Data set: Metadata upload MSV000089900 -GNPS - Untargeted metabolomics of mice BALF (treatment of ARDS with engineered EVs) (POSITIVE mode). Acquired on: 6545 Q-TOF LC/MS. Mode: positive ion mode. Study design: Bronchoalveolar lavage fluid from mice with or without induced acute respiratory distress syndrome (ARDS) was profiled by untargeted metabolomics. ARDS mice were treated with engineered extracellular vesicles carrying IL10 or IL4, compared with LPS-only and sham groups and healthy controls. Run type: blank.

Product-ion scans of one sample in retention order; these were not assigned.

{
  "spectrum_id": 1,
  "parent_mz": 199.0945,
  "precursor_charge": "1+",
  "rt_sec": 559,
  "masses": [55.0166, 58.9581, 80.9488, 84.9594, 86.9543, 88.9525, 105.0097, 111.0764, 117.0286, 119.0068, 120.9555, 120.9849, 122.9635, 124.9409, 134.9397, 135.0171, 136.9843, 138.9610, 139.0753, 144.9600, 148.9580, 148.9867, 150.9435, 150.9615, 150.9970, 154.9807, 155.9093, 162.9355, 166.9597, 167.0466, 167.1033, 168.9821, 178.9484, 180.9745, 181.0099, 181.0577],
  "heights": [9, 7, 7, 100, 7, 15, 4, 4, 3, 3, 21, 1, 4, 10, 5, 3, 20, 17, 5, 3, 10, 6, 14, 33, 3, 5, 5, 5, 39, 8, 5, 8, 6, 19, 6, 4]
}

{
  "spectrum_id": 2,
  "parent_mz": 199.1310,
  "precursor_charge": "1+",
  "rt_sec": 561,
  "masses": [84.9597, 84.9913, 85.0041, 88.9516, 105.0120, 105.0319, 107.8549, 120.9556, 120.9781, 122.9701, 124.9378, 125.9348, 130.9418, 134.9402, 136.9860, 138.9624, 148.9597, 149.0195, 150.9647, 152.9043, 166.9645, 168.9776, 180.0420, 180.8990, 180.9176, 180.9703, 181.0082, 181.0345, 181.0549, 192.0905, 192.1203, 199.1329],
  "heights": [100, 3, 1, 18, 4, 2, 3, 11, 1, 8, 25, 2, 2, 2, 10, 5, 8, 8, 16, 2, 4, 1, 6, 4, 2, 23, 13, 1, 6, 10, 2, 70]
}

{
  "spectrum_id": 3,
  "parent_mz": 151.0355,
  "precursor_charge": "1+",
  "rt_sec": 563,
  "masses": [68.9783, 73.0033, 74.9926, 84.9573, 86.9566, 88.9977, 90.9560, 100.9538, 103.0147, 107.0166, 118.9621, 119.0080, 131.0060, 133.0242],
  "heights": [2, 11, 4, 20, 38, 19, 4, 12, 100, 7, 9, 12, 3, 18]
}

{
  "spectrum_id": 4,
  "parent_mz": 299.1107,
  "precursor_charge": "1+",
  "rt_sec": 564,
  "masses": [58.0659, 67.0528, 88.0366, 95.9873, 107.0818, 136.9293, 152.0295, 160.8872, 160.9187, 195.0644, 195.1246, 198.9399, 213.0739, 213.1283, 219.9293, 220.9508, 228.1525, 232.7346, 234.8698, 248.8258, 248.9623, 249.9094, 250.9019, 262.8820, 266.9543, 278.9192],
  "heights": [49, 33, 14, 2, 19, 18, 25, 15, 3, 36, 2, 9, 100, 2, 11, 5, 4, 5, 15, 5, 15, 19, 11, 8, 11, 16]
}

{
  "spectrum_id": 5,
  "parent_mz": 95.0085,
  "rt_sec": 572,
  "masses": [75.0012, 75.0421, 76.9937, 79.9841, 92.9909, 95.0086],
  "heights": [12, 1, 1, 14, 4, 100]
}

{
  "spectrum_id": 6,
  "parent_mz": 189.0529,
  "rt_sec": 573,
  "masses": [69.0703, 156.8851, 156.9838, 160.9710, 163.9523, 163.9872, 170.9949, 171.0631, 173.9237, 189.0546],
  "heights": [5, 2, 6, 8, 13, 1, 23, 1, 1, 100]
}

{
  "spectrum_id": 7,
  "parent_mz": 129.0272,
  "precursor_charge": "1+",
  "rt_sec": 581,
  "masses": [56.9405, 56.9638, 68.9833, 74.9303, 75.0034, 76.9966, 79.0135, 82.9601, 83.0095, 83.0356, 84.9606, 85.0144, 88.9498, 94.9835, 97.0041, 97.0437, 97.0647, 100.9356, 100.9544, 101.0181, 107.0019, 124.9740, 127.0280],
  "heights": [16, 5, 8, 5, 10, 9, 24, 7, 30, 1, 8, 4, 7, 12, 100, 2, 9, 3, 11, 1, 11, 11, 10]
}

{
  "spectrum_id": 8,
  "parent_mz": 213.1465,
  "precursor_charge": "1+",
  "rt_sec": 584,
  "masses": [82.9445, 83.0324, 84.9596, 86.0215, 90.9674, 95.0853, 97.9761, 116.9608, 117.9364, 120.9528, 133.0229, 134.9423, 138.9212, 150.9633, 151.9183, 153.0061, 157.9185, 163.0141, 163.0765, 164.9774, 165.0114, 177.0314, 180.9243, 180.9540, 180.9699, 180.9944, 184.8945, 184.9178, 184.9790, 194.9076, 213.1450],
  "heights": [11, 5, 100, 4, 2, 25, 1, 12, 3, 27, 4, 84, 7, 25, 13, 5, 31, 58, 1, 18, 1, 36, 13, 33, 9, 15, 26, 3, 29, 28, 48]
}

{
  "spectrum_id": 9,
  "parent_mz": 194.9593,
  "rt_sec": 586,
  "masses": [56.9656, 84.9614, 116.9830, 130.9665, 140.9325, 144.9789, 148.9582, 149.0125, 162.9400, 162.9645, 162.9906, 169.9404, 170.9704, 171.9591, 176.9641, 176.9830, 177.0125, 177.0302, 177.0679],
  "heights": [44, 15, 9, 100, 42, 16, 17, 18, 26, 23, 66, 25, 4, 17, 9, 8, 3, 22, 2]
}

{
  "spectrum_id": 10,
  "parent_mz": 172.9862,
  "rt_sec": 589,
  "masses": [70.9784, 84.9591, 104.9087, 109.0906, 129.9736, 140.9483, 140.9811, 141.0005, 141.0204, 154.9751, 155.0129, 155.1085, 156.1229, 169.0410, 172.9859],
  "heights": [7, 24, 1, 5, 4, 3, 8, 14, 6, 51, 1, 7, 3, 5, 100]
}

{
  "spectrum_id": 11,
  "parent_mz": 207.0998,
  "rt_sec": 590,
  "masses": [156.9926, 160.9913, 171.0487, 174.9889, 175.0141, 178.9318, 188.9146, 189.0006, 207.0993],
  "heights": [3, 1, 1, 2, 5, 1, 1, 10, 100]
}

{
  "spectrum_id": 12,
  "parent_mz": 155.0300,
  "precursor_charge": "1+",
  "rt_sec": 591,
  "masses": [55.0538, 62.9814, 64.9968, 67.0520, 69.0693, 75.0033, 76.9980, 81.0660, 84.9611, 88.9816, 90.9026, 90.9556, 92.9464, 92.9934, 95.0084, 105.0021, 106.9549, 112.9866, 116.9271, 117.0006, 118.9158, 118.9643, 121.9313, 123.0017, 124.9639, 126.9540],
  "heights": [1, 4, 1, 2, 3, 3, 14, 2, 12, 3, 5, 4, 4, 13, 100, 3, 10, 4, 1, 5, 3, 3, 8, 6, 9, 4]
}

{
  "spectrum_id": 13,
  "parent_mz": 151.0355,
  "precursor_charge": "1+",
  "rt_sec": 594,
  "masses": [60.9847, 73.0025, 84.9585, 85.0073, 86.9606, 88.9808, 88.9971, 92.9990, 95.0813, 103.0136, 103.0695, 110.9569, 118.9642, 119.0088, 132.9000, 133.0225, 133.0656],
  "heights": [9, 20, 49, 2, 36, 6, 20, 15, 4, 100, 1, 7, 23, 31, 4, 22, 1]
}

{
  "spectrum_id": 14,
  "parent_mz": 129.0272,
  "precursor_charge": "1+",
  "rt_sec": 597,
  "masses": [51.9382, 55.0542, 56.9424, 56.9621, 59.0082, 68.9816, 76.9989, 79.0149, 82.9597, 83.0074, 84.9596, 85.1163, 92.9915, 97.0044, 97.0430, 100.9318, 100.9535, 109.0244, 109.0641, 110.9567, 110.9739],
  "heights": [5, 7, 36, 8, 9, 29, 21, 11, 7, 14, 22, 1, 3, 100, 2, 13, 10, 16, 1, 8, 1]
}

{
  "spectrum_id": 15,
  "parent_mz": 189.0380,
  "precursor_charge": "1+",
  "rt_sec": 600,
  "masses": [56.9631, 57.0705, 77.0043, 83.0184, 84.9777, 85.0224, 112.8951, 114.9186, 132.0220, 140.9330, 144.9269, 144.9409, 145.0137, 158.9694, 160.9753, 168.9888, 169.0343, 171.1177, 172.0083, 172.9946, 174.9621, 174.9889, 175.0247],
  "heights": [46, 65, 35, 100, 14, 33, 49, 25, 41, 34, 30, 8, 37, 11, 20, 53, 3, 42, 31, 4, 78, 8, 5]
}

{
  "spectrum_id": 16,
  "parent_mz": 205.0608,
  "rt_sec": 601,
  "masses": [56.9649, 142.9824, 144.9164, 144.9898, 145.1752, 154.9725, 172.9870, 173.0357, 173.0540, 173.8824, 173.9858, 176.9577, 182.0100, 187.0024, 187.0687, 187.2209, 187.8208, 187.9306, 195.9584, 202.9589, 205.0604],
  "heights": [4, 4, 8, 16, 2, 7, 41, 1, 1, 2, 4, 3, 12, 68, 1, 1, 4, 2, 5, 1, 100]
}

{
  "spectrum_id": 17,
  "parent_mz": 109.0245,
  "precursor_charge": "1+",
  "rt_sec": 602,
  "masses": [56.9414, 59.0071, 59.0375, 59.0523, 69.0326, 75.0004, 76.9977, 77.0488, 79.0157, 79.0443, 84.9561, 90.9559, 93.0116, 109.0274],
  "heights": [8, 77, 3, 1, 6, 13, 100, 1, 37, 2, 7, 5, 10, 9]
}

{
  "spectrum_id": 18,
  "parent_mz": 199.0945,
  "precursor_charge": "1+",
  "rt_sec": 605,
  "masses": [71.0482, 74.9319, 84.9598, 85.9340, 88.9532, 90.9758, 98.9726, 105.0112, 111.0806, 113.0426, 120.9538, 122.9484, 124.9415, 132.9017, 134.9392, 136.9882, 138.9632, 139.0731, 140.9849, 149.1505, 150.9653, 151.0021, 153.0383, 166.9388, 166.9605, 166.9944, 167.0479, 180.9715, 184.9136, 185.1361, 186.9511, 197.0760],
  "heights": [18, 9, 100, 3, 12, 10, 5, 10, 21, 16, 40, 11, 18, 8, 11, 8, 18, 5, 5, 3, 4, 8, 21, 13, 29, 17, 6, 25, 9, 7, 2, 3]
}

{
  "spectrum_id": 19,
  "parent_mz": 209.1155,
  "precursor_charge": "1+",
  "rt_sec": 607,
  "masses": [81.0310, 84.9585, 84.9870, 90.9724, 90.9978, 106.9622, 127.9671, 130.9532, 132.8977, 132.9643, 133.0231, 137.9218, 144.9367, 144.9578, 147.0197, 160.8960, 160.9989, 162.9699, 164.9422, 166.9203, 166.9689, 167.9141, 172.9559, 173.9723, 176.9634, 176.9867, 177.0420, 178.9146, 182.9283, 189.9421, 190.9434, 190.9670, 191.0442, 191.9338, 193.0575, 209.1150],
  "heights": [10, 100, 3, 12, 13, 2, 17, 26, 16, 5, 30, 33, 11, 13, 7, 7, 16, 8, 15, 17, 3, 18, 31, 3, 33, 18, 9, 15, 3, 13, 5, 22, 3, 24, 11, 55]
}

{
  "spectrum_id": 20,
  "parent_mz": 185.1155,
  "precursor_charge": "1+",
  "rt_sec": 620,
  "masses": [56.9653, 63.0389, 84.9583, 93.0719, 103.0135, 105.0084, 105.1341, 116.9329, 116.9572, 120.9511, 121.0041, 122.9680, 134.9741, 135.0174, 135.1019, 136.9834, 137.0436, 139.1058, 140.9393, 152.9813, 153.9331, 154.9912, 166.9980, 167.0455],
  "heights": [2, 2, 9, 8, 13, 5, 4, 19, 2, 15, 17, 30, 19, 9, 2, 100, 3, 5, 15, 16, 2, 5, 30, 19]
}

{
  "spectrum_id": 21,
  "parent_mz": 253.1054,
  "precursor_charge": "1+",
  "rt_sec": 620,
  "masses": [84.9601, 117.0007, 121.0633, 122.0383, 122.0811, 123.0434, 158.9594, 164.9479, 165.0926, 174.9542, 175.0025, 176.9385, 176.9616, 177.0548, 190.9436, 190.9633, 192.9368, 196.1810, 196.9151, 202.9505, 202.9960, 203.0270, 203.0678, 204.9247, 206.9819, 207.0538, 207.0866, 216.9381, 218.0470, 220.8165, 220.9354, 228.0791, 234.9473, 239.9489],
  "heights": [61, 15, 19, 61, 2, 21, 26, 29, 15, 50, 12, 10, 17, 44, 14, 9, 21, 25, 14, 36, 2, 19, 1, 6, 68, 7, 4, 100, 5, 12, 15, 10, 20, 7]
}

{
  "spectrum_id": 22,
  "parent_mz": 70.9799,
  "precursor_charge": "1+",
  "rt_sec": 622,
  "masses": [53.0382, 56.9641, 60.5349, 70.9798],
  "heights": [7, 13, 4, 100]
}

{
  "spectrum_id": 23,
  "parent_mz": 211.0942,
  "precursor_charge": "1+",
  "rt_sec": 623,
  "masses": [74.9307, 74.9719, 82.9627, 84.9596, 109.0639, 117.0312, 118.9236, 119.0525, 132.9045, 133.9417, 134.0016, 146.9594, 149.0625, 150.9473, 161.0304, 161.0459, 162.9788, 163.9491, 165.0785, 166.9028, 169.9338, 169.9864, 174.9255, 174.9984, 175.0345, 175.0482, 178.9457, 178.9716, 179.0313, 179.0666, 179.1038, 181.0204, 182.9285, 192.9358, 192.9916, 202.9305],
  "heights": [25, 7, 5, 34, 18, 21, 46, 19, 6, 60, 2, 39, 42, 46, 17, 7, 49, 44, 17, 34, 67, 4, 38, 15, 9, 5, 18, 7, 20, 16, 3, 3, 8, 100, 34, 10]
}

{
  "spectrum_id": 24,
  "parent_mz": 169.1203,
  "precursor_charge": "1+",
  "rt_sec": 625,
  "masses": [58.9586, 60.9367, 78.9545, 84.9688, 86.9571, 88.9985, 89.9493, 89.9775, 89.9947, 90.9495, 100.9565, 100.9689, 104.9265, 105.0108, 105.0665, 107.0845, 108.9691, 111.0795, 118.9201, 119.0082, 121.0105, 121.0513, 121.0704, 122.9485, 124.9710, 128.9777, 132.9804, 134.9365, 136.9312, 137.0181, 138.9788, 139.9272, 151.0243, 151.0493, 160.9708],
  "heights": [4, 6, 7, 2, 6, 26, 47, 3, 3, 28, 2, 1, 7, 25, 21, 21, 16, 31, 46, 100, 42, 1, 1, 17, 8, 5, 17, 16, 48, 18, 2, 6, 24, 3, 12]
}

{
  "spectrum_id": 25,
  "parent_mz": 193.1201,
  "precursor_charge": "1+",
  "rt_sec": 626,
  "masses": [56.9644, 68.9811, 84.9597, 84.9945, 93.0124, 100.9705, 101.0237, 105.0697, 128.9967, 131.0091, 135.0431, 135.9454, 142.9483, 142.9746, 145.0246, 148.9538, 149.9481, 151.9163, 156.9533, 160.9404, 161.0197, 161.0851, 161.1118, 163.0943, 193.1184],
  "heights": [74, 69, 100, 3, 75, 17, 87, 70, 31, 80, 82, 49, 49, 64, 14, 19, 15, 53, 60, 39, 90, 42, 13, 46, 74]
}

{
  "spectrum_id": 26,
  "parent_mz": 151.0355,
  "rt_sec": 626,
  "masses": [70.9018, 85.0630, 88.9988, 101.0090, 103.0131, 107.0112, 116.9859, 118.9849, 119.0066, 121.0104, 122.9477, 123.0132, 125.9372, 125.9636, 133.0258, 142.1886, 151.0357],
  "heights": [2, 1, 7, 1, 1, 2, 4, 19, 9, 3, 3, 7, 8, 1, 48, 2, 100]
}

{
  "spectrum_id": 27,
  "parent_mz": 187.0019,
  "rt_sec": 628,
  "masses": [124.9639, 136.9700, 138.9823, 139.0238, 154.9807, 155.0268, 158.9532, 163.9605, 168.9588, 168.9909, 179.8858, 187.0014],
  "heights": [9, 4, 14, 1, 14, 10, 3, 2, 5, 8, 1, 100]
}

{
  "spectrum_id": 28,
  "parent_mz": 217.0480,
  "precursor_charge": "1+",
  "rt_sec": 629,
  "masses": [63.9667, 84.9601, 116.9319, 118.9679, 126.9448, 127.0018, 127.0228, 127.0462, 134.9874, 136.9837, 137.0422, 144.9141, 152.9758, 166.9765, 166.9965, 168.9655, 172.9308, 172.9626, 184.9598, 185.0277, 198.9310, 217.0479],
  "heights": [12, 39, 17, 28, 17, 44, 10, 1, 10, 100, 2, 15, 14, 11, 54, 38, 12, 2, 24, 34, 35, 21]
}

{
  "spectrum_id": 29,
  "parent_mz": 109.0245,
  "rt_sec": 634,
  "masses": [55.0512, 56.9630, 76.9327, 76.9708, 76.9966, 79.0142, 84.9585, 107.0063, 109.0249],
  "heights": [3, 4, 1, 8, 6, 33, 11, 11, 100]
}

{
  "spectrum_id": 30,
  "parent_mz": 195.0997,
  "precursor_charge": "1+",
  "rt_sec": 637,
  "masses": [55.0545, 58.0630, 69.0673, 84.9600, 100.9888, 110.9746, 116.9317, 118.9461, 130.9455, 130.9646, 131.8296, 133.0082, 134.9429, 136.9908, 137.0233, 137.0968, 138.1157, 140.9804, 144.9616, 146.9235, 147.0233, 147.0549, 148.9561, 150.9861, 162.9371, 162.9523, 163.0169, 163.0332, 163.0542, 177.0267, 177.1466, 191.9917],
  "heights": [18, 5, 3, 100, 7, 11, 3, 8, 20, 16, 3, 10, 3, 3, 1, 7, 1, 3, 5, 8, 23, 1, 20, 6, 10, 7, 7, 6, 2, 3, 6, 4]
}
